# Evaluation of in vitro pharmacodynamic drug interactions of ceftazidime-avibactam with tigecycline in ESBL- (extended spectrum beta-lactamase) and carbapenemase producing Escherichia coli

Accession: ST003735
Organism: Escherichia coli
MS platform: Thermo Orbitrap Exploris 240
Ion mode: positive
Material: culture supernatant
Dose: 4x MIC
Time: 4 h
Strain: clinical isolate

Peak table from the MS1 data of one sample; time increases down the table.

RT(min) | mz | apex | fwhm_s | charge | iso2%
2.17 | 195.1489 | 3.9e4 | 18 | - | -
2.17 | 234.1122 | 3.4e4 | 6 | - | -
2.18 | 116.0685 | 2.6e5 | 8 | - | -
2.18 | 233.0952 | 4.9e4 | 9 | - | -
2.18 | 225.1595 | 4.9e4 | 4 | - | -
2.18 | 263.1423 | 4.9e4 | 21 | - | -
2.18 | 200.1109 | 3.3e4 | 7 | - | -
2.18 | 288.1373 | 3.2e4 | 13 | - | -
2.20 | 279.1699 | 1.1e6 | 6 | 1 | -
2.20 | 286.1757 | 2.9e4 | 6 | - | -
2.21 | 76.0391 | 4.5e5 | 5 | - | -
2.21 | 170.0810 | 8.0e4 | 8 | - | -
2.21 | 709.5136 | 4.1e4 | 40 | - | -
2.21 | 684.2018 | 3.5e4 | 28 | - | -
2.21 | 125.1071 | 3.0e4 | 6 | - | -
2.23 | 148.0773 | 6.7e4 | 13 | - | -
2.23 | 319.2839 | 3.7e4 | 59 | - | -
2.23 | 175.0864 | 3.3e4 | 7 | - | -
2.23 | 222.1235 | 2.9e4 | 7 | - | -
2.24 | 94.0650 | 4.8e4 | 28 | - | -
2.24 | 275.1060 | 3.2e4 | 9 | - | -
2.24 | 235.1075 | 3.1e4 | 13 | - | -
2.24 | 587.5479 | 3.0e4 | 10 | - | -
2.26 | 130.0497 | 1.1e6 | 9 | - | -
2.26 | 84.0442 | 2.5e5 | 26 | - | -
2.26 | 219.0795 | 4.5e4 | 13 | - | -
2.26 | 145.0687 | 4.2e4 | 40 | - | -
2.26 | 271.2014 | 3.8e4 | 27 | - | -
2.26 | 288.1916 | 3.3e4 | 7 | - | -
2.26 | 81.0446 | 3.0e4 | 15 | - | -
2.27 | 74.0599 | 6.6e5 | 19 | - | -
2.27 | 106.0497 | 2.7e5 | 8 | - | -
2.27 | 147.0763 | 4.4e4 | 97 | - | -
2.27 | 238.1549 | 3.2e4 | 13 | - | -
2.27 | 190.0861 | 3.2e4 | 15 | - | -
2.29 | 76.0391 | 4.2e5 | 6 | - | -
2.29 | 98.0599 | 2.1e5 | 18 | - | -
2.29 | 614.4826 | 4.2e4 | 48 | - | -
2.29 | 342.1479 | 4.2e4 | 50 | - | -
2.29 | 218.1497 | 4.1e4 | 12 | - | -
2.29 | 197.1646 | 3.5e4 | 16 | - | -
2.29 | 300.1550 | 3.1e4 | 8 | - | -
2.31 | 136.0616 | 6.9e4 | 13 | - | -
2.31 | 132.1048 | 4.6e4 | 9 | - | -
2.32 | 143.0894 | 3.6e4 | 42 | - | -
2.32 | 89.0418 | 3.4e4 | 10 | - | -
2.34 | 100.0756 | 6.2e5 | 18 | - | -
2.34 | 277.1179 | 1.2e5 | 5 | - | -
2.34 | 449.2731 | 3.8e4 | 7 | - | -
2.34 | 259.2014 | 3.2e4 | 46 | - | -
2.34 | 122.0855 | 3.2e4 | 7 | - | -
2.35 | 120.0806 | 1.2e6 | 68 | - | -
2.37 | 76.0392 | 4.5e5 | 5 | - | -
2.37 | 106.0497 | 2.3e5 | 4 | - | -
2.37 | 139.0500 | 1.7e5 | 6 | - | -
2.37 | 427.2912 | 1.5e5 | 10 | 1 | -
2.37 | 152.0704 | 5.3e4 | 26 | - | -
2.37 | 505.3014 | 5.2e4 | 12 | - | -
2.37 | 376.2231 | 4.8e4 | 6 | - | -
2.37 | 244.1736 | 2.9e4 | 7 | - | -
2.38 | 228.4186 | 6.7e4 | 6 | - | -
2.38 | 540.4464 | 3.4e4 | 15 | - | -
2.38 | 180.0766 | 3.0e4 | 13 | - | -
2.38 | 317.1492 | 2.9e4 | 8 | - | -
2.40 | 313.1544 | 1.4e5 | 6 | - | -
2.40 | 184.1079 | 4.2e4 | 45 | - | -
2.40 | 182.1174 | 3.8e4 | 30 | - | -
2.40 | 203.1025 | 3.5e4 | 20 | - | -
2.40 | 236.1393 | 2.9e4 | 5 | - | -
2.41 | 267.1676 | 7.1e4 | 6 | - | -
2.41 | 305.1492 | 5.1e4 | 10 | - | -
2.41 | 289.1495 | 4.3e4 | 7 | - | -
2.41 | 461.2732 | 3.8e4 | 7 | - | -
2.41 | 154.0974 | 3.2e4 | 22 | - | -
2.41 | 285.2170 | 3.1e4 | 14 | - | -
2.43 | 76.0392 | 4.2e5 | 7 | - | -
2.43 | 275.1387 | 2.6e5 | 7 | 1 | -
2.43 | 106.0497 | 2.5e5 | 8 | - | -
2.43 | 116.0677 | 1.6e5 | 7 | - | -
2.43 | 268.1039 | 1.4e5 | 8 | - | -
2.43 | 135.0274 | 4.9e4 | 54 | - | -
2.43 | 145.1051 | 3.4e4 | 46 | - | -
2.44 | 593.5970 | 4.8e4 | 94 | - | -
2.44 | 122.0994 | 4.2e4 | 85 | - | -
2.44 | 288.1916 | 4.1e4 | 9 | - | -
2.44 | 161.0919 | 3.7e4 | 70 | - | -
2.44 | 126.1007 | 3.7e4 | 19 | - | -
2.44 | 151.0864 | 3.0e4 | 35 | - | -
2.46 | 84.0443 | 2.5e5 | 7 | - | -
2.46 | 99.0916 | 1.3e5 | 6 | - | -
2.46 | 134.1061 | 4.1e4 | 93 | - | -
2.46 | 200.1279 | 2.9e4 | 32 | - | -
2.47 | 183.0843 | 4.8e4 | 75 | - | -
2.47 | 195.0874 | 3.6e4 | 64 | - | -
2.47 | 196.1078 | 3.1e4 | 26 | - | -
2.49 | 60.0443 | 9.6e5 | 12 | - | -
2.49 | 330.2383 | 1.0e5 | 13 | - | -
2.49 | 582.5920 | 3.3e4 | 18 | - | -
2.49 | 188.0705 | 3.0e4 | 28 | - | -
2.49 | 166.0531 | 2.9e4 | 11 | - | -
2.51 | 413.2755 | 2.2e5 | 11 | 1 | -
2.51 | 75.0632 | 4.3e4 | 19 | - | -
2.51 | 296.1601 | 3.3e4 | 7 | - | -
2.51 | 259.1073 | 3.0e4 | 7 | - | -
2.52 | 74.0963 | 2.7e5 | 38 | - | -
2.52 | 121.0645 | 6.6e4 | 7 | - | -
2.52 | 139.1228 | 3.2e4 | 40 | - | -
2.52 | 344.2274 | 3.1e4 | 11 | - | -
2.52 | 146.0599 | 3.0e4 | 22 | - | -
2.52 | 266.1574 | 2.9e4 | 6 | - | -
2.54 | 89.0418 | 5.9e4 | 7 | - | -
2.54 | 129.0738 | 4.7e4 | 96 | - | -
2.54 | 179.0926 | 3.8e4 | 121 | - | -
2.54 | 241.1181 | 2.9e4 | 8 | - | -
2.55 | 131.1177 | 5.6e5 | 17 | - | -
2.55 | 84.0442 | 2.1e5 | 7 | - | -
2.55 | 98.0599 | 2.0e5 | 14 | - | -
2.55 | 148.0774 | 7.8e4 | 26 | - | -
2.55 | 268.1289 | 7.4e4 | 7 | - | -
2.55 | 283.1750 | 4.2e4 | 36 | - | -
2.55 | 123.0873 | 3.3e4 | 20 | - | -
2.57 | 132.1039 | 1.2e5 | 8 | - | -
2.57 | 258.1448 | 4.7e4 | 14 | - | -
2.57 | 461.2729 | 3.8e4 | 9 | - | -
2.57 | 240.1705 | 3.3e4 | 66 | - | -
2.57 | 219.0762 | 2.9e4 | 8 | - | -
2.57 | 110.0599 | 2.8e4 | 7 | - | -
2.58 | 267.1676 | 6.2e4 | 6 | - | -
2.58 | 289.1495 | 5.6e4 | 6 | - | -
2.58 | 370.2696 | 4.0e4 | 29 | - | -
2.58 | 285.2168 | 3.6e4 | 18 | - | -
2.58 | 212.1027 | 3.1e4 | 4 | - | -
2.60 | 439.2911 | 5.0e5 | 27 | 1 | -
2.60 | 76.0391 | 4.7e5 | 9 | - | -
2.60 | 159.1239 | 4.4e4 | 15 | - | -
2.60 | 133.0986 | 3.4e4 | 12 | - | -
2.60 | 454.3270 | 3.3e4 | 6 | - | -
2.61 | 132.0983 | 5.0e4 | 33 | - | -
2.61 | 102.0912 | 3.2e4 | 42 | - | -
2.63 | 137.0456 | 2.3e5 | 5 | - | -
2.63 | 350.2046 | 1.6e5 | 7 | 1 | -
2.63 | 168.1017 | 4.3e4 | 8 | - | -
2.63 | 341.2066 | 2.9e4 | 10 | - | -
2.64 | 366.1786 | 1.3e5 | 7 | - | -
2.64 | 259.1110 | 4.4e4 | 5 | - | -
2.64 | 329.2198 | 4.1e4 | 12 | - | -
2.64 | 287.1597 | 3.9e4 | 18 | - | -
2.64 | 408.3680 | 3.5e4 | 19 | - | -
2.64 | 168.0766 | 3.0e4 | 12 | - | -
2.66 | 229.1181 | 3.2e5 | 10 | 1 | -
2.66 | 279.1316 | 4.1e4 | 11 | - | -
2.66 | 610.6236 | 3.2e4 | 25 | - | -
2.66 | 283.1649 | 3.1e4 | 12 | - | -
2.66 | 266.1573 | 3.1e4 | 6 | - | -
2.68 | 84.0442 | 2.1e5 | 4 | - | -
2.68 | 253.1543 | 4.0e4 | 71 | - | -
2.69 | 84.0806 | 2.6e5 | 9 | - | -
2.69 | 224.1279 | 4.9e4 | 51 | - | -
2.69 | 300.1550 | 3.9e4 | 6 | - | -
2.69 | 168.0908 | 3.2e4 | 13 | - | -
2.69 | 122.1000 | 3.1e4 | 6 | - | -
2.69 | 587.5477 | 2.9e4 | 11 | - | -
2.71 | 133.0316 | 5.9e5 | 35 | - | -
2.71 | 212.1109 | 3.5e4 | 31 | - | -
2.71 | 235.1075 | 3.1e4 | 27 | - | -
2.71 | 160.0966 | 3.1e4 | 10 | - | -
2.72 | 141.0657 | 4.3e4 | 97 | - | -
2.72 | 232.1670 | 3.0e4 | 7 | - | -
2.74 | 74.0599 | 6.4e5 | 5 | - | -
2.74 | 273.1319 | 1.7e5 | 6 | - | -
2.74 | 252.1474 | 1.2e5 | 6 | - | -
2.74 | 103.0581 | 3.8e4 | 10 | - | -
2.74 | 203.1025 | 2.8e4 | 16 | - | -
2.75 | 84.0442 | 2.3e5 | 21 | - | -
2.75 | 360.1949 | 1.0e5 | 7 | - | -
2.75 | 163.1228 | 5.1e4 | 8 | - | -
2.75 | 356.2540 | 4.5e4 | 7 | - | -
2.75 | 180.1493 | 4.4e4 | 5 | - | -
2.75 | 289.1057 | 4.1e4 | 4 | - | -
2.75 | 182.1174 | 3.6e4 | 45 | - | -
2.77 | 234.1527 | 3.5e4 | 11 | - | -
2.78 | 132.1034 | 8.7e4 | 6 | - | -
2.78 | 170.1286 | 3.4e4 | 5 | - | -
2.80 | 106.0497 | 2.7e5 | 4 | - | -
2.80 | 288.1915 | 3.6e4 | 24 | - | -
2.80 | 219.0761 | 3.6e4 | 7 | - | -
2.80 | 166.0721 | 3.5e4 | 5 | - | -
2.80 | 166.0906 | 3.2e4 | 31 | - | -
2.81 | 76.0391 | 4.3e5 | 12 | - | -
2.81 | 124.0391 | 8.9e4 | 6 | - | -
2.83 | 540.4460 | 4.0e4 | 15 | - | -
2.83 | 207.0875 | 3.5e4 | 39 | - | -
2.83 | 120.0555 | 3.0e4 | 8 | - | -
2.84 | 60.0443 | 9.3e5 | 15 | - | -
2.84 | 118.0771 | 2.9e4 | 10 | - | -
2.86 | 130.0497 | 1.2e6 | 21 | - | -
2.86 | 106.0497 | 2.7e5 | 8 | - | -
2.86 | 116.0884 | 5.5e4 | 31 | - | -
2.88 | 156.1130 | 4.9e4 | 14 | - | -
2.88 | 99.0915 | 3.4e4 | 86 | - | -
